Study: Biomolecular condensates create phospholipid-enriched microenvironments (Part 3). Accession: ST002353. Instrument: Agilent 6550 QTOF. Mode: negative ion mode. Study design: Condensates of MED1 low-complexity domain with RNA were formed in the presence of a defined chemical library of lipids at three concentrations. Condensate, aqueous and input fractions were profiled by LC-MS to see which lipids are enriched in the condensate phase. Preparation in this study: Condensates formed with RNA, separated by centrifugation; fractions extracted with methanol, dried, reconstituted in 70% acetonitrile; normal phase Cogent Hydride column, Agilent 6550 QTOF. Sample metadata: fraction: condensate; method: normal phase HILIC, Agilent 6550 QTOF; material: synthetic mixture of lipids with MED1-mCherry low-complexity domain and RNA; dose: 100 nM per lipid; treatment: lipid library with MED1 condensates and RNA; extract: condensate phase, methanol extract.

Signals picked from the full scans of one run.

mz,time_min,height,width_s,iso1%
344.998,0.59,2.8e6,5,18
342.000,0.59,1.2e6,5,13
116.929,0.59,1.0e6,9,-
267.015,0.59,8.8e5,5,17
253.001,0.59,7.3e5,5,12
340.001,0.59,4.6e5,5,25
688.997,0.59,2.2e5,3,-
359.990,0.59,1.5e5,5,-
249.999,0.59,1.4e5,5,-
356.040,0.59,1.3e5,6,-
117.929,0.59,1.2e5,10,-
168.982,0.59,1.1e5,5,-
125.996,0.59,1.1e5,4,-
134.894,0.59,7.7e4,3,-
126.905,0.59,7.0e4,7,-
209.011,0.59,6.8e4,5,-
405.023,0.59,5.1e4,4,-
234.005,0.61,4.4e6,6,10
326.031,0.61,4.2e6,7,17
252.015,0.61,1.3e6,5,-
190.015,0.61,1.2e6,6,11
417.072,0.61,9.5e5,7,-
59.014,0.61,7.7e5,17,-
391.008,0.61,7.7e5,15,23
418.032,0.61,6.9e5,5,19
282.040,0.61,3.9e5,7,20
305.099,0.61,3.6e5,15,14
316.044,0.61,3.3e5,9,-
358.056,0.61,2.9e5,8,20
255.233,0.61,2.8e5,16,17
285.989,0.61,2.4e5,10,17
162.020,0.61,2.1e5,6,-
304.010,0.61,1.8e5,6,-
266.030,0.61,1.8e5,7,-
636.090,0.61,1.8e5,16,-
349.000,0.61,1.7e5,14,-
358.020,0.61,1.6e5,8,-
172.998,0.61,1.6e5,15,-
639.092,0.61,1.5e5,17,26
332.005,0.61,1.3e5,7,-
